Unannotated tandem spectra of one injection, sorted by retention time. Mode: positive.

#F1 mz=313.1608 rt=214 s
137.022[7]
149.059[9]
166.107[13]
177.124[7]
257.108[7]
262.985[4]
311.147[7]
311.185[10]
313.162[100]

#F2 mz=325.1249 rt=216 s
123.117[9]
131.105[9]
160.990[11]
163.039[7]
195.109[8]
220.856[8]
226.912[12]
227.145[5]
278.283[10]
281.038[6]
307.164[7]
325.125[100]

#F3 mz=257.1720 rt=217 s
179.104[7]
201.142[6]
213.020[7]
257.170[100]

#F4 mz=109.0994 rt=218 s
77.997[9]
81.065[4]
96.007[10]
109.100[100]

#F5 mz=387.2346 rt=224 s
183.101[1]
184.025[1]
193.011[1]
209.011[1]
215.125[1]
237.116[1]
272.167[1]
325.056[1]
332.995[2]
363.118[1]
367.248[1]
368.935[1]
384.248[1]
387.234[100]

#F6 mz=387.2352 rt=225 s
178.055[2]
207.030[1]
230.138[2]
231.021[2]
234.149[2]
269.173[3]
305.012[1]
323.019[1]
331.091[1]
343.108[1]
357.012[1]
367.259[2]
376.079[1]
387.234[100]

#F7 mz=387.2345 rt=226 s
133.099[2]
163.150[2]
173.114[2]
250.089[2]
275.203[2]
276.201[2]
279.194[2]
293.208[2]
331.200[2]
331.254[2]
333.174[2]
385.177[2]
385.221[4]
387.234[100]

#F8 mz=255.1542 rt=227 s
130.988[6]
237.186[6]
255.156[100]

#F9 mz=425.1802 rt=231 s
98.096[23]
154.994[19]
204.135[22]
213.132[20]
213.156[20]
229.023[26]
241.174[22]
275.190[20]
289.052[100]
295.168[25]
367.181[22]
376.145[24]
423.234[32]
425.177[99]

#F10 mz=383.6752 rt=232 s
109.101[11]
174.054[8]
189.044[8]
212.095[9]
217.107[10]
269.104[9]
275.201[15]
305.131[12]
347.704[9]
361.164[8]
368.668[13]
376.184[8]
379.199[9]
383.678[100]

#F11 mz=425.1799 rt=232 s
167.031[24]
233.059[19]
242.998[10]
263.088[18]
289.068[9]
291.168[16]
340.174[17]
373.145[23]
376.145[26]
402.661[13]
403.127[11]
408.093[11]
423.246[12]
425.179[100]

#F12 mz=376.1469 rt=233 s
130.064[12]
153.960[12]
170.057[7]
215.050[8]
226.046[9]
226.097[9]
251.126[8]
256.106[11]
269.100[8]
305.093[8]
325.017[8]
332.103[8]
345.073[7]
376.146[100]

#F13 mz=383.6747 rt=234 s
97.998[3]
183.057[3]
231.024[3]
255.089[6]
291.023[3]
304.125[3]
305.145[4]
339.666[4]
360.668[4]
361.167[4]
368.672[13]
374.671[16]
375.170[3]
383.675[100]

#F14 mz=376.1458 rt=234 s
130.063[35]
135.045[4]
135.088[3]
195.989[4]
224.033[4]
231.074[4]
258.062[5]
277.092[3]
294.075[3]
294.124[4]
303.066[4]
317.088[4]
363.135[4]
376.147[100]

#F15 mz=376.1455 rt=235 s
107.048[5]
125.106[6]
130.039[5]
130.064[21]
170.059[8]
179.102[7]
210.054[5]
299.356[5]
309.093[6]
345.051[5]
345.146[5]
347.684[6]
374.211[7]
376.147[100]

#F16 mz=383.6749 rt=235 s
206.004[12]
222.064[16]
239.104[13]
261.050[14]
288.160[13]
311.009[13]
315.128[16]
347.165[13]
360.668[15]
368.672[12]
370.671[13]
373.184[13]
374.671[13]
383.678[100]

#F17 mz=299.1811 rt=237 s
174.944[6]
241.037[8]
241.965[8]
243.136[12]
269.133[5]
272.020[10]
286.049[24]
287.046[8]
297.161[11]
299.181[100]

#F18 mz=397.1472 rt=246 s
149.054[12]
202.032[9]
261.928[6]
269.172[9]
303.040[16]
325.119[16]
326.137[7]
392.150[6]
397.143[100]

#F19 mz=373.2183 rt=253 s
95.084[4]
167.022[6]
184.101[5]
201.098[5]
202.092[6]
212.110[4]
231.008[5]
237.089[6]
252.081[7]
273.169[5]
289.119[4]
313.193[7]
323.059[5]
373.218[100]

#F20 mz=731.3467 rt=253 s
177.059[5]
220.106[4]
325.129[5]
333.134[4]
340.079[5]
408.240[6]
457.196[4]
471.207[5]
511.193[5]
562.074[5]
569.298[10]
633.264[6]
728.849[5]
731.344[100]

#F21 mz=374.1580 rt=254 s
131.032[34]
156.039[35]
174.977[34]
222.083[34]
237.087[43]
244.096[66]
246.096[33]
252.096[62]
281.107[37]
287.087[31]
293.131[31]
325.141[51]
333.129[43]
374.153[100]

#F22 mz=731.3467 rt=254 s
189.001[8]
221.078[13]
224.067[8]
244.091[15]
269.172[18]
300.055[9]
318.114[11]
417.088[7]
421.131[9]
455.103[8]
457.197[11]
489.163[7]
569.287[18]
731.351[100]

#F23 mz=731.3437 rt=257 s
164.108[5]
166.085[6]
177.066[7]
241.105[5]
244.095[6]
313.115[6]
318.122[6]
323.887[6]
333.113[6]
374.146[8]
569.296[11]
641.316[5]
728.850[5]
731.345[100]

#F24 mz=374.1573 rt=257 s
156.033[8]
177.052[8]
237.086[10]
244.097[56]
252.096[17]
269.105[8]
293.132[21]
294.132[8]
318.112[13]
321.048[8]
325.122[100]
333.115[19]
372.232[11]
374.156[54]

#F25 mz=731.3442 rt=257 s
136.113[5]
295.119[5]
318.108[5]
319.152[7]
366.127[4]
369.264[4]
423.218[4]
429.140[5]
457.211[6]
471.524[7]
495.524[6]
569.302[14]
728.844[6]
731.342[100]

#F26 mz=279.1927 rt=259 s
145.122[7]
212.993[11]
219.052[11]
234.077[11]
256.942[12]
261.185[5]
266.020[10]
279.194[100]

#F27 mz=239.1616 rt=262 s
93.070[10]
106.034[14]
123.080[8]
149.952[9]
167.084[7]
178.072[6]
221.183[9]
237.142[11]
239.165[100]

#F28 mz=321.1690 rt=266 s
143.000[6]
149.021[10]
162.978[4]
174.012[5]
187.999[7]
237.029[8]
250.142[10]
255.125[8]
269.171[7]
292.063[6]
319.187[5]
321.167[100]

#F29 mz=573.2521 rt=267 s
145.056[9]
167.070[8]
170.998[8]
259.098[12]
326.661[7]
371.658[8]
374.115[13]
376.986[10]
451.292[11]
461.064[9]
507.042[7]
526.520[8]
571.316[11]
573.250[100]

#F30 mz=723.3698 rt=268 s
120.078[15]
306.139[18]
349.661[47]
371.674[100]
372.176[25]
610.320[21]
638.335[21]
654.349[22]
664.349[16]
682.350[55]
704.397[80]
705.401[30]
708.366[22]
723.374[51]

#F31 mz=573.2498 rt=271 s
99.041[4]
237.151[2]
244.084[2]
247.179[2]
325.110[2]
343.134[5]
362.920[3]
399.101[2]
408.817[2]
469.703[2]
501.244[4]
570.306[2]
571.368[2]
573.249[100]

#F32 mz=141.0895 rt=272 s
79.052[22]
81.068[90]
85.064[9]
109.028[4]
109.065[100]
110.067[12]
116.003[4]
127.084[4]
132.031[4]
141.090[85]

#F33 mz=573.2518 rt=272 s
99.042[6]
177.061[7]
219.017[6]
261.076[7]
273.126[7]
276.770[7]
427.169[6]
443.127[6]
482.190[6]
531.016[6]
569.297[7]
570.216[6]
571.300[6]
573.249[100]

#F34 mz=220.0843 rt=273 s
96.991[10]
109.068[17]
138.044[11]
142.094[33]
161.035[12]
165.018[9]
170.086[24]
172.035[10]
178.046[14]
188.095[13]
190.054[10]
213.039[14]
214.063[13]
220.082[100]

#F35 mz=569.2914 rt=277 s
127.029[7]
156.034[12]
200.137[9]
241.138[8]
275.063[7]
305.167[10]
352.947[7]
359.847[8]
369.166[7]
409.170[8]
413.100[8]
468.104[7]
551.267[8]
569.293[100]

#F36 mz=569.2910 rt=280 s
173.013[7]
177.061[6]
183.115[7]
276.982[6]
315.225[12]
341.166[6]
346.171[10]
352.055[5]
373.122[7]
471.195[10]
490.144[5]
537.230[5]
552.569[6]
569.291[100]

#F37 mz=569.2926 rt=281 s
104.102[6]
115.055[8]
200.031[7]
219.064[7]
219.101[10]
269.979[9]
313.134[13]
345.111[9]
379.037[7]
431.192[8]
457.326[10]
471.209[8]
545.534[8]
569.295[100]

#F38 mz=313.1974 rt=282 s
91.055[3]
105.034[6]
131.081[4]
149.094[6]
153.130[4]
175.117[3]
189.118[3]
210.060[4]
239.020[6]
245.041[5]
276.198[5]
292.120[5]
311.216[4]
313.198[100]

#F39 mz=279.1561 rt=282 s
89.059[8]
170.963[9]
203.068[9]
231.937[5]
235.021[9]
249.079[7]
279.156[100]

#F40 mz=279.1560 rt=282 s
101.094[5]
123.124[5]
143.082[4]
171.128[4]
183.058[4]
193.062[5]
197.140[4]
209.006[5]
222.090[5]
237.155[5]
249.198[4]
258.111[5]
274.324[5]
279.157[100]

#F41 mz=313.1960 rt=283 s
105.027[8]
108.019[10]
123.115[7]
136.018[7]
136.081[8]
154.023[5]
216.124[6]
238.007[8]
242.049[6]
248.978[6]
254.057[34]
270.982[9]
284.076[7]
313.198[100]

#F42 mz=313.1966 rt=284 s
169.063[13]
170.072[14]
181.062[10]
198.070[10]
235.112[9]
243.144[11]
254.058[100]
255.067[13]
282.052[87]
283.052[10]
285.042[14]
299.054[11]
300.057[41]
313.199[91]

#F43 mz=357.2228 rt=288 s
116.076[8]
165.110[9]
197.008[11]
206.146[9]
237.996[6]
259.120[8]
261.048[10]
281.136[7]
297.029[6]
301.077[6]
317.022[9]
329.071[39]
355.214[7]
357.224[100]

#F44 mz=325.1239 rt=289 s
191.102[9]
205.086[11]
239.076[8]
251.091[12]
259.082[7]
286.059[12]
297.026[9]
297.115[9]
303.047[8]
310.010[12]
312.097[12]
316.814[10]
323.139[15]
325.123[100]

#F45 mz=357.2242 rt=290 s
81.075[9]
169.016[13]
201.064[12]
247.042[5]
248.007[8]
321.183[8]
329.064[26]
331.215[14]
355.281[7]
357.228[100]

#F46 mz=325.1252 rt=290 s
105.036[8]
173.078[10]
225.040[8]
241.069[9]
269.858[7]
295.742[5]
316.041[8]
325.127[100]

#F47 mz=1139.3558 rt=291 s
365.061[7]
380.086[3]
395.109[100]
396.111[21]
397.113[3]
767.232[17]
768.237[6]

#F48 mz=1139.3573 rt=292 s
365.062[5]
395.110[100]
396.111[16]
397.115[4]
767.231[18]
768.230[5]
769.236[2]

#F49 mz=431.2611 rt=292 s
147.006[6]
149.063[6]
171.000[5]
173.080[4]
273.101[7]
274.056[5]
370.305[5]
371.016[4]
374.988[4]
375.051[5]
400.092[9]
422.042[5]
429.249[4]
431.261[100]

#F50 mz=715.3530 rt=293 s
93.067[3]
187.150[4]
219.166[4]
284.132[4]
305.182[4]
339.174[4]
347.096[8]
367.080[7]
421.134[6]
478.137[4]
493.129[4]
553.293[12]
713.357[4]
715.351[100]

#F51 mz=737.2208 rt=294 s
264.073[4]
335.064[4]
341.019[4]
363.131[4]
365.064[10]
365.100[50]
366.099[15]
379.072[4]
380.083[5]
389.067[4]
395.111[100]
396.111[25]
471.327[4]
673.179[4]

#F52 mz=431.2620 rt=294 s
124.046[12]
151.109[8]
209.114[11]
266.072[7]
323.981[10]
364.971[5]
375.030[5]
385.076[8]
387.099[13]
407.068[11]
429.242[5]
429.271[6]
431.265[100]

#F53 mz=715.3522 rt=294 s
132.083[8]
197.105[7]
292.120[10]
341.096[11]
367.080[53]
367.193[8]
368.083[11]
373.253[11]
440.984[8]
553.293[10]
665.124[11]
677.449[10]
713.355[11]
715.347[100]

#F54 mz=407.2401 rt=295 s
117.086[13]
191.116[10]
215.045[8]
221.112[7]
256.160[8]
329.061[7]
367.093[29]
368.075[8]
391.254[9]
402.097[10]
404.277[8]
405.225[22]
405.397[10]
407.237[100]

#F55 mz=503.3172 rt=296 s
211.127[6]
348.161[7]
366.095[5]
372.204[9]
373.086[9]
401.185[7]
402.071[7]
431.014[6]
438.053[6]
442.033[6]
461.696[6]
468.816[6]
501.304[57]
503.313[100]

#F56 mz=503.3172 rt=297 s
155.119[5]
234.829[4]
291.128[4]
306.169[4]
309.228[7]
320.969[4]
345.926[6]
357.146[4]
371.008[5]
418.105[4]
434.033[4]
457.181[4]
501.302[12]
503.320[100]

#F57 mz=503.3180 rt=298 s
117.086[1]
177.059[1]
190.099[2]
227.134[2]
303.072[1]
320.890[2]
354.763[2]
389.095[2]
456.254[2]
461.241[2]
483.349[1]
501.302[15]
501.363[2]
503.318[100]

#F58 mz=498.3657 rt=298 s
83.085[32]
115.069[50]
117.089[46]
150.115[40]
159.137[28]
175.131[71]
176.135[45]
185.131[24]
229.080[28]
229.915[23]
233.151[44]
286.143[24]
395.936[26]
498.365[100]

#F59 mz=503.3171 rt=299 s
161.096[1]
175.006[1]
177.054[1]
202.114[1]
220.096[2]
233.169[1]
272.112[1]
300.115[1]
441.255[1]
497.829[1]
500.264[1]
501.252[1]
501.301[6]
503.317[100]

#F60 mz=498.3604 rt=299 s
117.088[56]
118.090[48]
175.133[68]
196.138[50]
197.007[39]
230.145[44]
233.171[100]
260.979[53]
291.204[52]
292.219[42]
310.234[44]
349.251[45]
410.154[55]
489.672[42]

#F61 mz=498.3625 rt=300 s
115.073[25]
117.090[83]
131.065[35]
175.112[28]
175.134[86]
176.133[27]
195.137[25]
211.033[29]
233.174[100]
243.092[25]
291.220[34]
334.018[28]
462.124[31]
498.357[67]

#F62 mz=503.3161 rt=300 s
117.087[2]
195.994[2]
229.046[3]
247.026[2]
285.132[3]
313.192[2]
336.092[3]
375.117[2]
420.997[2]
431.144[2]
458.940[2]
484.364[2]
501.300[7]
503.316[100]

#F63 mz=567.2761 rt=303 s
156.091[11]
165.090[14]
182.922[12]
245.097[10]
255.089[14]
265.962[11]
290.038[10]
304.373[12]
362.021[13]
410.708[14]
438.792[10]
458.788[14]
511.761[17]
567.277[100]

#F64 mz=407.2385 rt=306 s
101.059[10]
144.062[9]
183.022[10]
217.163[9]
231.069[11]
241.066[10]
315.037[12]
321.160[14]
333.012[10]
348.343[19]
373.253[10]
389.219[10]
405.217[10]
407.237[100]

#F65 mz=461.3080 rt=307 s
189.064[3]
211.010[3]
245.151[5]
261.030[3]
297.122[4]
340.135[5]
343.964[2]
366.160[4]
402.967[2]
443.321[3]
455.028[3]
459.258[5]
459.289[11]
461.308[100]

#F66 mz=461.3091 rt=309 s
97.044[1]
178.940[1]
234.170[1]
235.151[2]
263.977[1]
285.127[2]
294.059[1]
329.077[2]
330.124[2]
343.136[1]
406.671[1]
458.750[2]
459.292[11]
461.308[100]

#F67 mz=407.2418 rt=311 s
211.026[5]
235.100[5]
260.094[5]
262.099[5]
318.067[6]
322.038[6]
333.246[6]
349.887[5]
360.219[6]
373.254[6]
375.103[7]
378.106[5]
405.157[10]
407.239[100]

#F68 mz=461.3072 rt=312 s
85.063[4]
247.080[7]
328.033[9]
339.800[5]
369.238[5]
403.138[5]
410.999[6]
433.150[5]
434.988[6]
458.919[5]
459.179[4]
459.250[6]
459.292[22]
461.310[100]

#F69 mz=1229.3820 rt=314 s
395.073[19]
396.078[3]
410.095[5]
425.120[100]
426.123[21]
427.123[3]
827.254[14]
828.255[6]

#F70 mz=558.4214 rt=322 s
117.088[58]
175.131[100]
176.117[17]
233.173[98]
234.178[18]
234.204[24]
286.070[19]
291.228[20]
368.035[18]
377.911[22]
541.391[77]
543.258[17]
547.114[16]
558.428[89]

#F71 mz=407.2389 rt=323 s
87.078[7]
175.130[9]
304.923[5]
310.952[5]
322.896[7]
329.108[6]
347.157[6]
368.116[9]
368.180[8]
369.095[7]
400.196[8]
405.145[14]
405.222[8]
407.236[100]

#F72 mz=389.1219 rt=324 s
99.045[12]
173.099[10]
313.199[10]
327.109[11]
331.069[17]
332.086[20]
333.077[12]
341.068[13]
356.089[28]
357.092[22]
365.161[17]
366.182[13]
374.094[32]
389.117[100]

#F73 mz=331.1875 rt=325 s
90.946[8]
107.084[14]
133.099[5]
149.058[7]
180.142[10]
197.054[6]
198.080[5]
202.995[8]
205.027[6]
217.006[5]
220.954[10]
249.882[6]
263.062[6]
331.189[100]

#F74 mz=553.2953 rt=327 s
116.075[8]
117.086[8]
139.109[9]
181.123[9]
260.213[7]
307.189[9]
316.186[7]
338.061[9]
344.094[7]
352.250[8]
400.691[8]
441.171[9]
551.284[75]
553.300[100]

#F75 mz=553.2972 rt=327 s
224.044[17]
310.063[14]
323.071[15]
359.157[10]
367.176[16]
389.252[11]
391.251[18]
413.405[14]
472.205[13]
475.176[18]
486.668[11]
494.873[13]
551.288[92]
553.297[100]

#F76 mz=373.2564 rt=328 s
95.085[7]
177.127[8]
191.055[6]
199.864[7]
248.162[5]
251.089[6]
266.866[7]
274.902[8]
285.082[8]
310.068[9]
327.027[7]
357.077[8]
371.238[100]
373.255[49]

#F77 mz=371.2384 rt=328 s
123.114[7]
132.087[4]
133.026[5]
225.038[15]
245.126[5]
261.934[7]
292.233[5]
292.941[8]
314.219[5]
347.063[5]
352.259[8]
355.229[8]
371.240[100]

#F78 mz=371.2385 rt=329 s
93.056[4]
149.085[3]
301.068[3]
304.133[4]
313.052[4]
347.951[4]
349.001[4]
357.654[3]
357.951[4]
364.079[4]
364.159[3]
364.907[4]
369.226[12]
371.241[100]

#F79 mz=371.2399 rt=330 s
114.933[4]
132.981[5]
199.063[4]
213.112[5]
221.081[7]
229.078[5]
234.171[6]
243.018[4]
279.152[4]
285.101[4]
306.129[4]
321.067[4]
369.221[14]
371.238[100]

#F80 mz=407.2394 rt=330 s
203.916[9]
212.025[6]
233.030[4]
245.044[5]
267.021[12]
287.097[7]
295.095[5]
309.179[5]
332.875[5]
347.103[6]
385.188[5]
388.274[7]
405.294[5]
407.238[100]

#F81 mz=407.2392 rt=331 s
165.022[13]
211.129[8]
243.090[8]
250.931[9]
268.098[8]
289.925[9]
304.986[14]
312.879[11]
323.924[5]
340.154[11]
349.931[6]
405.222[24]
405.265[7]
407.241[100]

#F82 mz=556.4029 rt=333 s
99.073[52]
117.087[66]
135.105[45]
175.133[81]
233.169[100]
302.098[39]
325.134[60]
349.238[66]
395.358[39]
425.126[40]
449.415[40]
481.227[45]
498.986[40]
542.387[47]

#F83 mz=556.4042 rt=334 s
116.080[20]
117.089[17]
216.090[17]
218.045[31]
223.071[26]
234.913[18]
408.339[18]
452.090[18]
481.104[25]
521.366[39]
522.351[22]
552.501[21]
553.307[26]
556.404[100]

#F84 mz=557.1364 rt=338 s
175.133[11]
255.033[12]
359.112[100]
360.111[22]
419.110[12]
421.047[12]
432.025[16]
433.088[18]
451.088[26]
452.094[17]
527.087[14]
534.678[12]
548.695[13]
554.308[17]

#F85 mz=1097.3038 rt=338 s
194.088[2]
347.238[2]
359.118[6]
360.104[3]
379.243[17]
380.250[2]
381.094[100]
382.097[21]
383.103[3]
557.647[2]
755.174[2]

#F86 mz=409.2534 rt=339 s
121.064[6]
181.073[6]
202.127[8]
313.970[7]
315.086[5]
327.028[9]
355.359[8]
357.135[11]
370.137[4]
387.087[13]
407.216[5]
409.253[100]

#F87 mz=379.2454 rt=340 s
115.073[6]
214.064[6]
221.138[8]
235.133[6]
271.082[5]
277.142[5]
281.068[6]
328.115[4]
376.048[8]
377.110[8]
377.170[8]
377.321[7]
379.244[100]

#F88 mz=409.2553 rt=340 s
174.136[12]
194.057[10]
210.904[16]
247.086[9]
257.195[13]
259.180[9]
298.145[10]
311.103[10]
336.937[12]
348.184[20]
349.170[9]
362.801[10]
398.142[9]
409.255[100]

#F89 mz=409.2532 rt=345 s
136.921[10]
183.063[13]
184.167[11]
199.037[11]
202.096[16]
249.019[10]
276.098[18]
286.957[9]
322.161[10]
331.223[13]
362.004[9]
402.192[9]
405.051[10]
409.255[100]

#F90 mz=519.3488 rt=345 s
166.079[3]
166.142[3]
229.932[6]
247.081[6]
327.001[3]
357.804[3]
369.196[4]
443.372[5]
448.980[3]
498.485[3]
499.369[4]
501.281[4]
517.332[29]
519.353[100]

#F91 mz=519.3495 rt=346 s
117.089[9]
119.099[8]
157.098[11]
177.044[13]
245.056[12]
256.098[9]
271.061[11]
337.061[15]
386.085[10]
476.074[13]
479.032[11]
507.506[8]
517.330[34]
519.347[100]

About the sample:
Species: Citrus sinensis
Instrument: maXis 4G
Study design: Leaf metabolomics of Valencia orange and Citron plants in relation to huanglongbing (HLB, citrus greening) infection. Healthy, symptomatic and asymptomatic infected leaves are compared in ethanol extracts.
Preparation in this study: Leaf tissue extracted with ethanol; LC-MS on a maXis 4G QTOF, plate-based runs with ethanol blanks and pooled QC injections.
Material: leaf
Extract: ethanol
Strain: Valencia orange
Data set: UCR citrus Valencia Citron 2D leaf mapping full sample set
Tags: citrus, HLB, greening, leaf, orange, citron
